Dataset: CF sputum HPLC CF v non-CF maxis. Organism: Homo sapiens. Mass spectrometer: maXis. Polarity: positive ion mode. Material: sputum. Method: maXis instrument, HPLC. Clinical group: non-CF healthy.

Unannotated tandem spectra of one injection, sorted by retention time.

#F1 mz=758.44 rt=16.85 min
54.51:8 185.10:9 187.11:100 188.12:30 227.48:9 244.13:8 288.17:30 289.17:5 314.22:7 401.25:12 402.25:9 641.74:7 665.39:8 666.88:7

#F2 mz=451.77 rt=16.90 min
118.09:6 128.11:4 173.13:100 174.14:12 201.13:22 202.13:3 235.66:4 254.17:10 279.17:3 293.17:8 302.18:5 342.71:4 351.71:14 352.22:5 401.24:6 402.25:3

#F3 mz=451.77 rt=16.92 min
118.09:6 128.11:4 173.13:100 174.14:14 201.13:20 202.13:7 205.13:3 235.65:4 254.17:9 293.17:7 293.68:3 302.18:5 351.71:8

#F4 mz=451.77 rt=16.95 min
85.97:4 118.09:4 128.11:4 155.74:4 173.13:100 174.14:13 201.13:17 212.14:4 227.11:5 254.17:6 284.16:7 284.67:5 293.16:4 301.18:4 302.18:7 343.21:4 351.71:13 352.19:4 352.22:4 352.71:5 401.24:10 449.26:6

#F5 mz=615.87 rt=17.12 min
130.06:12 147.08:100 148.08:14 166.11:9 173.13:42 201.13:20 243.14:9 243.64:10 247.19:9 260.17:32 261.17:12 347.21:21 348.21:9 386.23:9 429.26:9 442.30:9 442.77:11 463.79:10 506.82:9 515.80:17 542.83:9 572.37:11

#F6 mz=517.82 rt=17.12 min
52.81:9 102.06:30 120.09:40 133.09:15 134.10:9 143.31:9 171.12:10 171.61:9 172.47:9 173.13:88 201.09:100 201.13:40 205.11:14 219.11:33 255.18:10 277.12:14 300.20:14 366.18:10 373.22:9 394.76:10 395.27:9 481.33:21

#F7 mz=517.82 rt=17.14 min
102.06:39 120.08:54 121.09:24 133.09:15 172.91:13 173.13:100 174.14:28 177.11:19 178.13:11 183.08:17 201.09:93 201.13:60 202.14:16 207.11:10 216.48:11 217.09:12 219.10:55 221.14:11 277.13:14 317.23:12 389.23:20 503.32:16

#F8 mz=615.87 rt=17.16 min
101.08:5 130.05:28 131.06:5 147.08:100 148.08:9 173.13:30 174.13:5 201.13:19 202.13:5 260.17:40 261.18:6 276.20:5 347.20:17 386.25:9 442.76:8 477.28:6 477.78:5 486.27:9 492.79:6 515.81:8 516.80:5 615.86:7

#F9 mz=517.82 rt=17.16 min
102.06:30 120.09:44 133.09:23 155.13:9 173.13:100 174.14:17 177.12:35 183.09:9 200.94:9 201.09:66 201.13:42 202.13:9 205.11:13 214.14:9 220.12:9 300.20:17 334.15:13 335.23:9 370.25:16 373.24:10 391.24:9 473.81:10

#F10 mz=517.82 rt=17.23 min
102.06:35 107.52:9 120.09:71 121.09:12 129.10:11 173.13:99 174.14:18 177.11:15 201.09:100 201.13:52 202.10:17 205.10:21 219.11:45 277.13:11 300.20:20 334.15:19 361.23:11 366.17:10 394.76:13 408.78:10 423.20:12 500.35:10

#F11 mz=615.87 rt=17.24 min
130.05:17 131.06:6 147.08:100 148.09:17 173.13:27 201.13:25 233.55:6 260.17:22 325.66:6 343.21:6 346.82:7 347.20:31 348.21:10 349.20:6 376.69:7 416.30:7 454.29:7 477.78:6 515.81:9 516.30:9 517.31:9 554.79:7

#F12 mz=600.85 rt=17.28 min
107.49:13 116.07:100 117.08:11 139.61:11 173.13:15 206.11:11 226.13:14 240.18:15 297.20:28 323.19:11 325.20:45 359.18:18 382.22:17 382.72:21 438.25:18 472.27:36 473.28:14 479.79:13 535.30:19 569.33:14 570.32:14 587.35:13

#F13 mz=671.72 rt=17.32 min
136.08:8 177.09:6 186.13:7 187.11:6 204.10:6 215.15:6 247.10:7 263.15:100 264.15:23 278.13:6 279.13:6 291.95:7 298.18:7 308.90:7 319.16:6 323.18:9 375.19:8 390.98:7 424.98:6 430.26:5 458.25:12 473.25:6

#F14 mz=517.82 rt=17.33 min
102.06:25 120.09:73 129.11:8 155.09:9 173.13:92 174.14:15 177.11:10 201.09:100 201.13:63 202.10:12 202.13:6 205.10:14 219.10:30 249.13:10 263.15:7 334.15:7 366.18:8 371.25:7 394.77:12 412.30:7 499.34:10 500.35:7

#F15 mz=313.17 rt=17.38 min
50.72:3 56.45:4 56.84:4 76.08:4 79.59:3 82.77:4 98.34:3 103.06:13 106.63:3 107.06:3 120.09:100 121.09:11 146.07:3 183.00:3 186.15:4 222.17:3

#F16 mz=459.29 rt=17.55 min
120.08:66 121.09:12 129.11:52 185.17:20 198.10:10 200.15:28 215.15:36 216.11:16 216.15:9 233.17:100 234.17:16 244.13:9 261.17:100 262.17:31 297.16:11 315.17:11 326.19:14 343.25:19 344.21:18 385.77:10 425.26:9 443.28:13

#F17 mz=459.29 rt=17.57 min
120.08:51 129.11:41 130.11:19 163.52:8 185.17:17 198.09:8 200.15:24 213.17:12 215.14:51 233.17:100 234.18:11 261.17:88 287.18:17 297.17:24 298.16:9 315.17:13 326.20:13 343.24:13 344.20:11 344.25:12 425.26:11 443.28:9

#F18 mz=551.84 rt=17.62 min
70.27:6 132.11:22 159.12:8 173.13:84 174.14:14 187.11:6 201.13:37 219.14:100 220.14:11 318.21:9 328.71:6 334.20:5 375.51:5 386.73:6 433.76:6 451.78:24 452.28:10 454.29:6 463.99:6 486.31:6 511.01:9 528.52:6

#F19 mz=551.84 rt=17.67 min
132.11:21 173.13:100 174.14:6 201.13:42 202.13:5 219.14:79 220.15:8 318.22:8 333.70:3 386.23:5 386.73:6 429.28:4 451.77:15 452.28:6 454.29:6 477.28:3 528.02:3

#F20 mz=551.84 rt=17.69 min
132.11:23 159.12:4 173.13:84 174.14:11 187.12:5 201.13:39 202.13:5 219.14:100 220.14:10 221.14:3 318.21:4 343.21:4 377.22:6 386.23:4 420.74:4 442.77:4 443.27:4 451.77:12 452.28:5 452.77:5 454.29:4 502.31:4

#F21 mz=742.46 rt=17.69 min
176.17:8 183.15:19 211.15:36 213.17:9 215.11:10 228.18:12 310.22:100 311.22:11 312.17:20 313.17:11 318.21:9 423.31:31 424.32:11 425.26:42 432.15:8 496.33:11 524.32:48 525.33:22 526.35:9 528.35:39 529.36:16 660.99:9

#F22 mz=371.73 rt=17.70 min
54.02:9 87.68:11 98.76:8 106.05:26 127.09:8 141.11:8 149.71:8 169.10:8 183.16:34 185.17:20 187.11:72 189.12:8 211.15:100 212.16:17 214.17:8 215.11:8 219.14:14 228.18:11 310.23:46 312.17:28 313.17:19 338.22:8

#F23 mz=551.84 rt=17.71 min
50.69:4 52.26:4 117.96:4 132.11:27 173.13:89 174.14:15 187.12:6 201.13:56 202.13:9 219.14:100 220.14:17 254.17:4 298.19:4 333.71:5 377.22:5 386.22:5 387.23:6 433.76:4 451.78:11 452.28:5 452.79:4 502.30:5

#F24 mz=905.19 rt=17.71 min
117.29:11 145.68:10 147.08:49 170.03:11 234.12:100 235.12:24 235.15:11 333.20:19 341.21:9 399.15:10 430.24:53 431.26:14 508.28:10 517.27:21 555.31:16 614.96:14 693.44:9 701.37:26 702.36:14 749.45:10 829.47:11 905.21:11

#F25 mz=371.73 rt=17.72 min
64.12:8 66.31:11 80.11:8 106.05:25 142.09:18 150.00:8 152.08:8 169.10:17 177.12:8 183.16:67 185.17:26 187.11:78 211.15:100 212.15:27 213.17:11 215.11:26 256.39:8 310.22:36 311.23:16 312.17:26 313.16:8 330.95:9

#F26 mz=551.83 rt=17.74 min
90.78:12 129.07:16 132.11:55 133.11:11 133.97:12 155.09:11 173.00:12 173.13:100 174.14:29 183.07:10 201.13:82 217.09:14 219.14:97 220.14:14 293.14:12 336.69:9 349.70:9 357.15:10 372.23:10 386.23:21 451.44:10 451.78:25

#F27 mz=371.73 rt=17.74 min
91.38:8 106.05:23 127.09:11 142.09:15 183.15:56 184.16:14 185.17:9 187.11:61 198.16:8 199.63:8 201.12:7 211.15:100 212.15:23 215.11:13 219.14:11 228.18:11 229.18:8 282.22:17 310.22:42 311.22:9 312.17:30 369.37:8

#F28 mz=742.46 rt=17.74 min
183.15:46 185.17:19 211.15:61 213.16:14 215.11:27 228.17:16 282.22:38 310.22:100 311.22:36 312.16:71 395.31:22 396.32:12 397.25:14 423.31:53 425.25:73 426.26:35 496.33:16 524.33:67 525.33:50 528.36:53 529.36:32 637.41:24

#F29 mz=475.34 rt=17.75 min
110.07:6 110.18:4 120.08:4 127.09:4 156.10:5 173.13:4 195.10:5 197.11:4 213.13:4 223.08:8 225.10:5 269.01:5 296.24:5 358.23:4 442.23:4 475.34:100

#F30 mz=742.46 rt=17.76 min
173.10:8 183.16:11 187.12:9 211.15:45 212.15:7 213.16:16 282.23:11 283.23:9 310.22:100 311.23:16 312.17:30 395.31:7 397.26:17 423.31:25 425.25:52 425.30:9 426.25:18 524.33:76 525.33:22 528.36:50 529.36:24 637.41:9

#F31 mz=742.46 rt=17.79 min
183.16:24 211.15:40 212.15:11 228.18:11 282.22:25 310.22:100 311.23:20 312.17:43 313.17:10 395.31:8 423.31:20 425.26:53 426.26:12 496.33:10 524.32:67 525.33:20 526.33:12 528.36:65 529.36:21 530.37:8 637.42:17 639.41:7

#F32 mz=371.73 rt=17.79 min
99.49:7 106.05:35 127.09:14 142.09:20 169.10:13 170.09:8 183.16:67 185.17:8 187.11:62 188.12:14 211.15:100 212.15:16 213.17:13 215.11:10 219.14:9 228.18:9 280.17:6 282.23:11 310.22:23 311.23:12 312.17:29 313.17:8

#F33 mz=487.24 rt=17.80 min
103.06:5 104.06:5 111.30:5 119.76:5 120.08:100 121.09:18 122.09:4 128.36:5 129.11:4 129.59:4 144.09:4 147.08:13 157.06:19 166.09:10 172.08:7 175.07:5 188.08:8 205.11:4 207.12:14 305.15:4 313.16:8 411.19:4

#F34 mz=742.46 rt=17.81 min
183.16:26 187.11:13 211.15:60 212.15:23 213.17:29 282.23:27 310.22:87 311.22:23 312.17:53 395.32:13 423.31:40 424.32:13 425.25:77 426.25:28 496.34:14 524.32:100 525.33:51 528.36:86 529.36:27 530.36:14 538.34:18 637.41:24

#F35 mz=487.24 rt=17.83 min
89.11:6 101.07:8 110.08:8 120.06:6 120.08:100 121.09:28 132.09:7 158.07:6 166.09:14 170.66:7 173.10:6 173.14:7 175.08:12 192.08:6 199.19:7 207.12:9 215.12:7 235.11:6 236.12:7 288.69:8 304.14:7 313.18:12

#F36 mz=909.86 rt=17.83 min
130.05:5 146.81:6 147.08:33 147.74:5 148.08:7 149.08:9 159.10:7 216.10:9 234.12:100 235.12:10 430.24:60 431.25:14 432.25:11 471.29:7 572.33:6 614.87:6 656.35:7 665.38:7 665.90:10 701.36:6 715.40:13 843.52:6

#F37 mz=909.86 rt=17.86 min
130.05:12 147.08:52 207.27:9 234.12:100 235.12:16 412.24:9 430.24:64 431.25:23 431.31:9 470.28:11 517.28:16 518.28:14 519.29:9 558.32:12 665.89:9 699.91:8 701.36:10 715.39:25 841.98:9 844.50:17 848.26:10 907.93:8

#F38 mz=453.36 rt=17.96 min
98.10:8 100.12:40 109.63:9 111.04:8 118.14:8 182.16:25 209.17:86 210.16:100 211.16:21 226.20:22 227.19:9 269.15:8 326.29:47 327.29:9 327.31:11 336.24:26 337.24:11 347.05:8 428.18:8 435.35:49 436.34:13 453.36:92

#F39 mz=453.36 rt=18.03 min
100.11:30 147.15:8 149.68:8 182.16:23 189.03:8 192.15:11 209.17:100 210.16:96 211.16:29 226.20:26 227.20:10 228.17:14 229.17:9 276.22:8 326.29:35 327.30:8 336.24:28 337.25:15 343.32:11 435.34:60 436.35:16 453.36:84

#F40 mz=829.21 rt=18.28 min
116.07:100 120.08:23 155.09:18 212.14:19 268.18:21 295.19:17 302.16:26 318.16:40 323.18:54 324.19:19 346.72:18 401.23:26 415.25:21 438.75:16 439.26:19 473.26:17 557.33:19 572.33:17 614.35:27 615.37:16 729.42:36 730.42:16

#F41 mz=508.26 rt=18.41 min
99.30:9 116.07:10 120.08:64 121.09:10 166.09:100 167.09:22 172.64:9 173.13:23 201.13:20 207.12:19 236.11:10 242.65:10 255.39:8 258.12:8 277.12:16 285.13:12 329.15:12 329.19:19 357.11:8 372.20:8 399.17:10 459.25:9

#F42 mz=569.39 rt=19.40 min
115.97:8 129.10:8 136.09:8 197.13:9 201.14:21 202.13:8 205.11:8 211.15:8 221.15:8 229.13:21 229.16:100 230.17:15 245.21:8 328.23:14 342.22:8 440.34:8 453.24:8 470.28:21 471.27:12 495.28:9 510.00:9 556.45:9

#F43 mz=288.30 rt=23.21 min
53.42:7 88.08:8 89.08:9 102.09:15 106.09:100 107.09:15 123.13:8 159.12:8 184.99:5 191.04:8 194.08:9 202.95:8 203.89:7 205.17:8 244.27:7 245.10:8 270.29:10 271.29:13 288.30:55

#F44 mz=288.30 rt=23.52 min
76.62:8 81.93:7 83.98:7 88.08:8 95.53:7 100.08:6 102.09:7 102.21:7 106.09:100 114.75:6 118.97:6 119.00:6 168.99:7 201.12:6 206.95:8 229.20:7 237.10:7 242.45:6 269.28:7 270.29:6 271.29:11 288.30:59

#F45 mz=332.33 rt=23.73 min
102.09:13 120.39:6 132.11:9 138.01:7 146.12:7 149.07:6 152.05:8 154.01:7 155.02:7 181.19:7 183.13:7 226.27:8 270.29:100 271.29:20 272.29:7 314.31:5 315.32:7 330.26:7 332.33:24

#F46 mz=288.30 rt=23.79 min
86.07:3 88.08:4 102.10:15 106.04:2 106.09:55 107.09:4 110.69:2 112.11:2 113.06:2 116.11:2 182.19:2 183.64:2 203.17:2 225.17:2 226.26:7 244.27:16 245.27:3 268.27:4 270.29:39 271.29:11 272.30:2 288.30:100

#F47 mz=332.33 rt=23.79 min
73.70:4 102.09:23 103.10:6 110.08:4 125.03:5 150.12:6 164.19:4 196.89:4 219.88:4 226.26:7 242.25:7 243.02:5 244.28:7 254.32:4 269.09:4 269.41:4 270.29:100 270.34:4 271.29:33 272.29:8 314.32:6 332.33:35

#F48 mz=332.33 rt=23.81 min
67.59:4 87.42:4 96.08:4 102.10:15 132.06:4 145.00:4 146.13:3 153.00:4 224.39:3 225.89:4 226.26:4 242.62:4 252.28:4 270.29:100 271.29:19 278.50:4 285.87:4 300.91:4 314.32:8 315.32:5 332.33:29 332.42:4

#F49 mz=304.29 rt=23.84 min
88.08:4 106.09:4 111.32:3 118.09:22 118.13:3 119.09:3 121.98:3 122.09:6 122.99:4 160.10:4 167.02:4 185.16:5 190.95:4 196.17:3 224.24:4 228.23:4 242.26:6 256.27:100 257.28:22 258.27:3 286.28:7 304.29:11

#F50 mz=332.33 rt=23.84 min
82.04:8 102.09:19 104.04:8 105.04:7 105.11:8 114.88:7 132.10:10 153.01:8 162.37:7 191.23:8 224.41:7 226.26:5 244.91:7 269.46:7 270.29:100 271.29:31 272.29:7 314.32:5 332.33:27 332.40:9

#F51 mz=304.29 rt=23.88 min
118.09:12 122.09:7 256.27:100 257.28:16 286.28:5 304.29:10

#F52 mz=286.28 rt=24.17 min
69.87:5 84.91:5 97.50:5 100.08:50 104.07:6 106.09:9 112.14:5 113.06:5 113.80:4 118.09:11 122.07:4 135.12:4 152.99:5 175.00:7 210.91:4 226.26:5 227.26:5 241.64:5 242.26:4 268.27:100 269.27:29 286.28:12

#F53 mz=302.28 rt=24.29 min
51.86:9 91.43:9 98.06:22 102.06:35 106.09:11 110.10:8 116.07:100 117.07:13 126.14:10 140.14:9 148.95:12 159.13:9 161.35:10 176.97:10 182.19:14 184.97:9 223.79:10 224.24:39 225.24:10 241.23:20 256.27:38 284.28:9

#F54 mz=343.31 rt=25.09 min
59.41:7 62.83:6 78.65:4 97.07:5 105.04:4 109.11:8 123.12:5 163.08:4 167.96:4 173.11:6 183.18:12 184.19:5 211.22:4 212.98:4 225.59:6 226.85:4 231.95:5 240.00:7 240.24:100 241.24:23 256.12:5 288.29:5

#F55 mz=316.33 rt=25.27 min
46.68:3 63.66:3 81.39:3 88.08:6 96.97:4 102.09:4 104.07:3 104.11:3 105.03:4 105.08:4 106.09:100 107.09:10 108.09:3 119.09:4 149.06:3 176.91:3 190.00:4 257.79:4 264.98:3 271.31:3 298.32:8 316.33:39

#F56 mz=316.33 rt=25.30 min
78.82:9 88.08:8 89.08:9 102.09:11 103.96:7 106.03:7 106.09:95 107.09:16 108.09:8 111.09:7 149.20:8 160.13:7 171.11:8 175.92:9 220.05:7 270.29:8 272.31:7 272.97:7 286.19:7 290.81:7 298.32:22 316.33:100

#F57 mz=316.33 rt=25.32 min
46.57:4 50.43:4 98.02:4 106.09:67 137.86:4 149.07:4 150.06:4 158.99:4 191.07:4 194.69:4 195.10:4 198.17:4 200.82:4 226.22:4 251.20:4 272.30:9 298.32:18 299.32:8 302.38:4 316.17:4 316.27:4 316.33:100

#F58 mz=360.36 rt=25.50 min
51.00:7 65.95:6 91.05:6 102.10:11 133.92:6 146.12:5 150.12:6 205.95:6 231.42:7 254.29:8 291.18:6 298.32:100 299.32:27 300.34:6 331.07:6 341.51:6 342.35:20 343.34:6 360.36:31

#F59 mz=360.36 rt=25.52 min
88.08:8 102.10:23 128.95:7 132.11:14 137.07:7 146.12:6 163.96:6 164.15:6 172.94:8 254.28:10 297.77:7 298.32:100 299.32:18 300.31:7 316.34:12 342.34:11 343.35:6 360.36:58

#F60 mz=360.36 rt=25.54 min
50.27:5 102.10:14 103.10:4 124.05:5 132.11:8 133.11:9 137.97:5 146.12:5 254.29:5 272.30:6 298.32:100 298.62:5 299.32:18 300.33:4 342.35:7 360.36:49
